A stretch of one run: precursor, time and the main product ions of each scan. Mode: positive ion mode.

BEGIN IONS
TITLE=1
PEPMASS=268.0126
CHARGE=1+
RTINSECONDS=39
263.007 100
173.012 78
244.997 78
180.012 68
130.982 67
219.018 65
186.991 49
201.007 45
155.002 39
226.056 34
164.016 28
205.002 28
116.966 23
157.037 19
196.993 19
237.029 18
136.064 17
182.997 16
250.967 16
175.031 16
203.043 16
182.030 13
159.053 12
175.048 12
158.997 11
185.032 11
168.981 11
226.987 10
191.023 10
244.067 10
247.030 10
198.064 9
133.052 9
246.005 9
252.036 9
264.011 9
END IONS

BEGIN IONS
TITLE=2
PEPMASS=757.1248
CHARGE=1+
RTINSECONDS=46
280.012 100
298.023 60
265.997 52
256.012 49
240.018 41
457.020 39
226.002 32
258.029 31
244.013 23
401.030 23
238.002 22
475.030 22
322.023 21
268.012 20
84.960 18
247.987 17
198.010 17
359.021 17
399.013 16
577.063 15
417.026 14
338.022 14
262.002 13
281.020 12
254.001 12
371.025 11
284.012 10
210.011 10
234.993 10
458.030 10
274.028 10
250.007 9
296.013 9
263.985 9
314.024 9
340.039 8
END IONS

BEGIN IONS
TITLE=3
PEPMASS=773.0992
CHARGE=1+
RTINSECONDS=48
195.969 100
277.974 92
234.990 89
252.967 81
413.005 74
225.980 74
253.974 63
241.976 52
251.959 48
235.967 43
295.983 40
167.974 40
158.974 38
223.964 37
414.009 35
375.000 34
216.979 32
269.969 31
346.997 30
207.969 28
398.023 28
466.000 26
368.013 26
265.978 26
319.990 25
211.967 23
356.986 23
430.989 22
229.978 22
152.036 21
283.989 20
293.973 20
278.983 20
213.982 19
132.960 18
396.006 18
END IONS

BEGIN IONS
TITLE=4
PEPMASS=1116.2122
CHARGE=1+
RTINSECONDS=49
280.012 100
577.061 53
265.997 50
298.023 49
256.013 44
457.020 41
240.018 27
226.002 26
401.029 25
247.987 23
475.031 22
268.014 22
258.029 21
238.006 18
322.029 17
417.033 17
578.076 17
262.006 16
244.017 16
359.026 15
296.013 14
338.023 14
281.021 13
274.027 12
198.010 12
382.048 9
210.010 7
308.013 7
299.030 6
340.039 6
284.010 6
84.960 6
267.005 6
281.994 6
254.000 6
310.025 6
END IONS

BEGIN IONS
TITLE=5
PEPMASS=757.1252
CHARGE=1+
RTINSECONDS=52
280.013 100
298.023 60
256.013 56
265.997 50
457.019 44
240.018 41
226.002 32
268.013 27
238.002 26
258.029 24
247.986 24
401.028 22
244.013 20
475.029 19
322.023 19
359.019 17
262.002 17
338.019 16
198.007 16
399.013 16
417.023 16
577.062 14
281.016 13
263.981 13
284.007 13
84.961 13
296.009 13
274.023 11
253.997 10
185.042 10
371.018 10
340.041 9
210.008 9
228.019 9
212.026 9
308.012 9
END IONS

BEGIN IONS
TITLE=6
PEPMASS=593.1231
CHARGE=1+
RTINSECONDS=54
382.075 100
185.042 66
231.047 31
383.078 20
203.056 15
232.055 4
147.030 4
186.048 2
384.085 2
202.013 2
END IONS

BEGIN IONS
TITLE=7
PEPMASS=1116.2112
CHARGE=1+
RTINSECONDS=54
280.013 100
265.997 58
298.023 57
577.062 54
256.013 46
457.019 41
226.002 33
240.022 25
258.032 22
401.037 21
475.038 20
322.029 20
238.006 19
359.026 19
417.031 19
247.991 19
399.020 18
268.016 18
244.017 17
198.010 16
254.001 16
578.078 16
296.011 15
314.021 12
274.027 8
84.960 8
263.984 7
382.049 7
521.085 7
377.034 7
284.012 7
338.023 6
341.012 5
356.034 5
419.046 5
281.020 5
END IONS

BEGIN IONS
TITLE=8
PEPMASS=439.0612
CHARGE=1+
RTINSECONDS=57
163.039 100
237.007 34
240.018 25
280.013 25
255.022 23
256.013 21
258.029 18
298.028 14
393.058 12
429.079 11
411.068 11
164.045 10
145.030 9
273.032 9
274.028 8
135.046 4
219.000 4
238.007 4
394.057 4
143.003 4
296.009 4
314.020 3
213.128 3
338.022 3
98.976 3
262.005 3
282.050 3
375.043 3
333.028 3
116.987 3
393.008 2
287.026 2
347.047 2
128.987 2
169.108 2
END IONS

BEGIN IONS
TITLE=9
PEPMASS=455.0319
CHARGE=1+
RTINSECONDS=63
294.094 100
163.039 70
171.065 57
157.050 16
295.102 11
237.011 10
111.045 9
234.994 8
145.030 7
234.972 6
294.063 6
235.969 6
153.056 6
275.974 5
439.059 5
147.046 4
164.044 4
255.020 3
411.068 3
429.078 3
277.979 3
330.995 3
302.999 3
252.981 3
293.972 3
206.045 2
139.041 2
157.087 2
135.045 2
END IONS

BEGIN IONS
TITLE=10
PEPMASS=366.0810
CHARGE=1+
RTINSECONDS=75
366.080 100
327.022 13
90.978 11
348.072 9
234.993 8
320.076 7
140.069 7
232.932 6
END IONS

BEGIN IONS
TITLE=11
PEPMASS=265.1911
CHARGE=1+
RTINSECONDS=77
204.102 100
265.191 47
147.044 46
205.106 11
233.169 5
220.910 4
233.132 4
148.049 4
84.960 2
237.912 2
END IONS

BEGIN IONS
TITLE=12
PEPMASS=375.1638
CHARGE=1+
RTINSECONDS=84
375.163 100
180.032 11
140.070 10
213.113 9
150.057 6
152.036 5
147.046 3
198.042 2
140.036 2
126.056 2
214.073 2
86.097 1
85.029 1
163.041 1
349.119 1
95.105 1
END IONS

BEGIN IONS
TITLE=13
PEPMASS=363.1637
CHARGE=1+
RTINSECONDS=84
363.163 100
149.025 10
201.113 7
232.932 6
250.942 3
180.071 2
185.045 2
256.189 2
102.093 2
98.123 2
END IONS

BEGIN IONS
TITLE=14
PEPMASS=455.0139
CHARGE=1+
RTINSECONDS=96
255.018 100
237.007 80
163.039 63
273.028 61
218.996 16
256.021 13
238.013 10
274.036 9
321.033 9
339.044 9
158.997 4
211.030 4
305.028 4
135.045 3
202.988 3
145.030 3
164.044 3
184.977 3
303.019 2
347.428 2
295.017 2
264.989 2
END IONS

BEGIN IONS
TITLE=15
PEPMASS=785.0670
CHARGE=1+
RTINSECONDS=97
163.039 100
132.989 21
415.025 19
234.987 13
145.030 8
164.044 7
119.008 6
135.046 4
225.016 4
242.978 3
416.035 3
155.010 3
296.993 3
283.025 2
373.245 2
169.873 2
133.163 2
END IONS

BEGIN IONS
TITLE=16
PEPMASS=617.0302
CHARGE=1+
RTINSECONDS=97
163.039 100
454.998 52
237.007 49
150.991 29
264.986 29
255.018 24
177.007 23
158.996 18
220.997 15
131.003 14
282.996 12
273.028 12
436.987 12
164.042 11
208.997 10
132.981 10
145.029 10
207.021 9
100.992 9
247.016 8
149.014 8
112.992 8
219.000 7
190.989 7
135.046 7
456.010 7
322.997 7
238.015 6
202.989 6
169.004 6
119.003 5
295.016 3
246.978 3
219.020 3
187.030 3
114.972 3
END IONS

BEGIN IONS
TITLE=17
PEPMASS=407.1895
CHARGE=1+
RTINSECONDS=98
407.189 100
163.039 27
245.136 8
259.111 8
237.011 7
135.046 4
145.030 3
260.118 3
191.029 2
348.072 1
255.022 1
162.024 1
156.103 1
98.097 1
117.035 1
370.000 1
218.999 1
130.051 1
116.017 1
81.071 1
156.085 1
END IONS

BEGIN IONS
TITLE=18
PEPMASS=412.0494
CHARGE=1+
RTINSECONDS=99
264.018 100
185.042 79
162.016 74
366.050 61
136.062 58
282.033 46
240.018 44
162.043 44
281.099 40
306.028 40
219.018 26
237.028 23
384.060 20
252.120 16
265.026 14
222.008 14
176.032 14
367.060 13
251.089 11
212.026 11
120.067 10
258.033 10
348.045 10
324.044 10
98.976 9
224.026 9
161.014 9
177.009 9
294.033 9
203.056 8
143.003 8
246.011 8
283.037 8
194.015 7
318.034 7
308.048 7
END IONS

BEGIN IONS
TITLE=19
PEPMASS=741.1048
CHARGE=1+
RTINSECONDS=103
397.009 100
234.990 77
209.985 69
151.979 68
236.972 67
225.980 65
398.014 59
237.979 55
398.999 54
261.979 54
279.990 49
207.969 47
235.964 46
219.969 45
382.022 36
191.974 34
343.002 33
253.974 32
158.974 29
277.974 25
216.979 24
147.044 24
303.989 23
287.012 23
179.974 23
249.979 22
273.979 22
380.005 22
434.004 19
400.992 19
381.013 19
275.994 18
352.013 18
278.987 17
337.995 17
364.011 17
END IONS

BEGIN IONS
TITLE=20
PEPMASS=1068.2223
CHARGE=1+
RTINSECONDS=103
443.040 100
545.071 99
425.029 90
240.018 58
250.002 55
385.035 45
231.992 36
485.050 32
210.008 31
403.045 27
546.074 26
84.960 25
222.008 23
426.032 23
264.018 23
444.043 21
224.023 20
367.025 19
268.012 18
238.002 18
563.081 15
298.023 14
228.018 14
280.012 14
194.012 13
322.023 12
258.029 12
357.040 11
282.028 11
242.034 10
327.028 9
252.018 9
486.053 9
164.034 8
725.136 8
212.023 8
END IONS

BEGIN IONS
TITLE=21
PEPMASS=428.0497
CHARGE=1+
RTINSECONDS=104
240.018 100
298.023 42
322.023 33
280.012 33
258.028 23
340.034 23
222.008 20
224.023 16
264.018 15
282.028 10
267.125 10
241.021 10
242.034 10
84.960 7
299.026 7
323.027 6
239.995 5
281.017 5
236.023 5
210.007 5
341.043 4
194.015 4
228.022 4
252.022 3
147.046 3
182.015 3
316.039 3
185.045 3
223.013 2
END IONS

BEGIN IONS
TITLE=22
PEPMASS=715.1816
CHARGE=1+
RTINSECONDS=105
164.034 100
147.044 66
182.045 49
165.037 8
148.048 5
163.039 4
183.049 4
119.050 3
136.041 3
447.355 3
END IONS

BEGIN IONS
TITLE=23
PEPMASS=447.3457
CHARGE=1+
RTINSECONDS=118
269.059 100
224.055 62
301.085 58
197.038 44
166.034 40
196.060 37
166.052 37
194.048 29
223.057 23
283.079 21
373.107 20
168.048 15
194.029 13
84.045 11
250.057 11
242.069 11
287.073 10
212.059 10
198.061 10
167.018 9
223.074 9
199.044 9
184.045 9
267.049 8
302.092 8
285.057 8
270.066 7
245.063 7
181.039 6
149.024 5
216.070 5
269.032 4
341.083 4
241.066 4
212.040 4
198.043 4
END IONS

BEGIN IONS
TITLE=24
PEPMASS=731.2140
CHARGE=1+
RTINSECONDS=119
178.050 100
196.060 25
194.045 20
166.050 17
179.053 11
150.055 10
212.055 7
124.039 3
197.064 3
195.048 2
END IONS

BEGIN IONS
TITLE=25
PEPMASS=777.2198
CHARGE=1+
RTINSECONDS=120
194.045 100
224.055 96
166.050 90
196.060 59
212.055 38
242.066 22
225.059 13
181.037 12
195.048 11
167.053 9
197.064 6
153.054 5
137.047 5
123.044 5
110.060 4
138.055 4
213.059 3
95.049 3
243.069 2
122.060 2
179.058 2
END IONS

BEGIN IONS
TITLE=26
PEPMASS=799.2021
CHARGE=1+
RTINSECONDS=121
426.101 100
185.042 78
231.048 46
427.104 21
203.053 17
191.055 14
396.090 14
186.046 6
232.051 4
209.985 4
218.042 3
409.098 3
266.982 3
246.037 3
397.095 2
428.105 2
169.047 2
291.989 2
190.047 2
166.050 2
249.979 2
END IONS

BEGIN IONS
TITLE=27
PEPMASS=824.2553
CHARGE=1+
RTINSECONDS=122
224.056 100
196.061 61
242.066 48
225.059 14
181.037 10
197.064 6
243.069 6
153.055 4
137.047 3
END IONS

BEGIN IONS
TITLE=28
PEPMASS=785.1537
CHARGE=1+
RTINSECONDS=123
294.028 100
177.055 93
312.038 78
254.033 71
485.050 63
240.018 63
270.028 62
280.013 59
185.042 50
282.029 47
272.045 46
258.028 44
429.061 40
262.002 36
426.101 33
84.960 32
252.018 29
166.050 28
194.045 28
277.996 25
387.050 24
503.060 24
224.023 23
369.039 21
231.047 21
268.017 20
292.017 19
145.030 19
212.026 19
427.051 17
296.012 17
411.057 16
194.015 16
228.021 16
405.067 16
486.063 16
END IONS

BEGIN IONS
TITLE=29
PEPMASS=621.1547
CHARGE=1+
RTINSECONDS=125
185.042 100
396.090 75
231.048 64
203.053 20
140.068 18
397.093 15
107.049 13
150.055 13
186.046 9
232.052 6
184.172 6
216.030 6
379.095 5
266.987 5
487.225 4
231.027 4
127.039 4
396.043 4
291.993 2
END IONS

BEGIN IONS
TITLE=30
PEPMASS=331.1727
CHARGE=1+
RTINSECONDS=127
331.172 100
268.013 81
84.960 49
250.002 37
286.023 28
209.000 23
224.023 17
227.010 14
240.018 9
236.003 9
269.016 8
102.970 8
242.034 7
194.013 7
169.083 7
258.029 7
198.007 7
263.998 5
212.023 4
185.042 4
248.003 4
304.033 3
251.006 3
179.997 3
203.052 3
182.012 3
185.012 3
120.981 3
223.031 2
287.026 2
309.038 2
184.028 2
206.013 2
154.076 2
166.050 2
233.988 2
END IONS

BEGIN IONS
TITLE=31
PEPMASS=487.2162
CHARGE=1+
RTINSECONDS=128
487.215 100
465.072 40
447.062 26
216.027 23
254.024 14
198.034 14
317.071 11
391.072 10
373.061 9
166.050 8
84.960 7
466.075 6
329.070 5
140.070 5
448.064 5
113.060 5
226.029 5
238.003 4
199.042 4
345.067 3
325.161 3
238.032 2
228.048 2
189.037 2
374.071 2
255.034 2
240.022 2
86.097 2
363.083 2
228.019 2
184.021 2
88.954 2
252.127 2
200.051 2
227.039 2
281.992 1
END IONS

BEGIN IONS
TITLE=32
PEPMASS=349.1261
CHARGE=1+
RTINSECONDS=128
349.126 100
209.985 14
285.986 9
243.975 9
210.988 7
181.990 5
255.990 5
327.013 5
240.000 4
265.975 4
183.990 4
268.017 4
228.951 4
202.001 3
309.006 3
270.029 3
256.993 3
266.977 3
250.002 3
151.979 3
237.980 2
221.985 2
240.999 2
308.004 2
224.023 2
307.000 2
182.993 2
174.007 2
84.960 2
212.988 2
95.049 2
164.034 2
257.996 2
90.949 2
212.005 1
238.983 1
END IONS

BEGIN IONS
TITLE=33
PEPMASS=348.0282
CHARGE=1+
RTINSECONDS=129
209.985 100
255.990 39
265.974 37
239.996 35
181.990 32
237.980 22
307.000 20
221.985 18
212.001 15
151.980 13
210.988 12
325.012 12
212.985 11
225.980 10
128.963 9
285.986 9
164.034 9
283.985 9
230.995 8
243.973 7
90.948 7
95.049 6
240.998 6
256.993 5
136.039 5
200.001 5
268.013 5
266.978 5
169.990 5
99.948 5
327.011 4
123.044 4
155.974 4
308.003 4
227.998 4
270.029 4
END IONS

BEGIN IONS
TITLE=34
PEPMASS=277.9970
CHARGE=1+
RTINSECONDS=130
84.960 100
102.970 25
86.097 11
120.981 10
240.018 4
277.997 4
228.018 3
149.025 3
258.028 3
97.065 2
115.075 2
END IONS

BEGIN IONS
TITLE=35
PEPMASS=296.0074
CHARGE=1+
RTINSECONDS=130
84.960 100
256.019 47
296.007 26
102.970 20
200.030 20
232.928 13
277.997 12
274.030 12
120.981 8
250.938 7
84.044 5
246.039 5
240.018 4
254.029 4
258.033 4
201.040 4
268.017 4
241.005 3
198.037 3
145.103 3
215.024 3
222.995 3
278.179 3
204.937 3
257.027 3
255.994 2
END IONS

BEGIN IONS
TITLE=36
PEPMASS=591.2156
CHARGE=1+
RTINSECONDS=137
267.120 100
591.209 80
429.174 57
232.071 28
351.105 19
268.124 16
365.120 16
430.177 14
85.028 9
299.054 8
233.078 5
175.037 5
219.063 5
431.186 4
352.115 4
267.081 3
327.056 3
323.060 3
269.049 3
129.056 2
185.044 2
365.076 2
429.091 2
351.062 2
END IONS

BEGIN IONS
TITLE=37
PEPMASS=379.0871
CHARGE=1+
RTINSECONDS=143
169.047 100
113.021 62
97.026 59
141.052 53
95.010 52
157.047 52
96.018 49
127.037 45
125.021 43
83.010 21
379.087 21
139.037 14
185.042 11
155.031 10
107.010 10
128.045 10
111.042 9
216.027 9
170.051 9
114.029 8
110.034 7
186.050 7
151.037 7
200.032 7
158.054 6
111.005 6
79.016 6
218.042 6
156.039 6
152.057 6
168.039 5
112.013 5
142.056 5
166.050 5
201.037 5
190.045 4
END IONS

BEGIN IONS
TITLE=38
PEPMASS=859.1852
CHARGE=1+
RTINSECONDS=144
219.018 100
237.028 88
247.012 78
265.023 68
441.058 62
84.960 32
98.975 30
294.028 29
268.013 27
304.013 26
128.986 22
312.038 21
170.999 20
162.992 19
161.012 18
110.975 18
158.997 17
189.007 16
363.060 15
395.052 15
251.009 15
116.986 15
322.024 15
201.007 15
177.007 14
146.998 14
205.005 13
413.071 13
184.007 13
143.003 12
144.983 12
442.070 12
293.023 12
296.013 11
186.994 11
286.028 11
END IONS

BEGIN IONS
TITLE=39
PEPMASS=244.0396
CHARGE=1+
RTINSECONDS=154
198.007 100
179.997 22
216.018 16
199.011 8
166.052 6
221.027 5
197.015 3
95.086 3
191.108 2
END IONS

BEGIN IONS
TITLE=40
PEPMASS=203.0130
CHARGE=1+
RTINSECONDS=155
150.031 100
141.026 62
127.028 19
139.982 16
159.039 7
198.008 6
118.023 6
84.960 5
162.008 4
147.119 4
105.071 3
165.044 3
179.999 2
END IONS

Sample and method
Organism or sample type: Zea mays
Acquired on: Q-Exactive
Preparation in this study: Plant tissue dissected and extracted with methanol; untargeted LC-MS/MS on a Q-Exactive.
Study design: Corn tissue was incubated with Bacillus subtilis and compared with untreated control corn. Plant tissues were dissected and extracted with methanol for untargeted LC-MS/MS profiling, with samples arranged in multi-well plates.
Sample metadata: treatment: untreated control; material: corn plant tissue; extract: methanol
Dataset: Corn-Bacillus Interaction V
Keywords: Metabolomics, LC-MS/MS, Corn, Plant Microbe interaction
